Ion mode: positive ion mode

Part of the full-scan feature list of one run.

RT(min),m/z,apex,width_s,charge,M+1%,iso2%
11.02,128.949,3.6e1,15,-,-,-
11.02,139.983,2.9e1,8,-,-,-
11.02,140.992,2.0e1,6,-,-,-
11.04,115.963,1.9e1,6,-,-,-
11.09,139.984,4.2e1,13,-,-,-
11.09,469.224,3.4e1,6,-,-,-
11.09,488.227,2.1e1,4,-,-,-
11.10,241.888,1.7e1,3,-,-,-
11.12,494.310,1.4e1,5,-,-,-
11.13,334.239,8.5e1,9,-,-,-
11.13,487.233,6.5e1,8,-,-,-
11.13,558.160,3.3e1,7,-,-,-
11.14,186.957,3.4e1,5,-,-,-
11.15,143.957,2.9e1,11,-,-,-
11.15,184.978,2.3e1,5,-,-,-
11.16,139.987,3.3e1,3,-,-,-
11.17,528.236,3.1e1,5,-,-,-
11.17,112.512,1.5e1,7,-,-,-
11.19,338.263,1.6e1,5,-,-,-
11.19,467.104,1.4e1,5,-,-,-
11.20,392.171,1.7e1,2,-,-,-
11.20,158.959,7.8e1,37,-,-,-
11.21,115.961,2.4e1,17,-,-,-
11.23,117.958,1.4e1,3,-,-,-
11.24,500.269,3.7e1,8,-,-,-
11.24,184.980,2.3e1,6,-,-,-
11.25,632.188,5.3e1,6,-,-,-
11.25,523.324,4.2e1,3,-,-,-
11.25,634.187,2.2e1,4,-,-,-
11.26,997.597,1.4e1,3,-,-,-
11.26,182.970,1.3e1,6,-,-,-
11.26,452.234,6.2e1,9,-,-,-
11.26,601.257,6.1e1,8,-,-,-
11.26,561.259,4.6e1,6,-,-,-
11.26,184.066,1.4e1,5,-,-,-
11.27,633.190,7.5e1,9,-,-,-
11.27,635.194,7.1e1,11,1,34,39
11.27,287.623,3.7e1,5,-,-,-
11.27,603.221,1.8e1,4,-,-,-
11.28,596.303,3.6e1,5,-,-,-
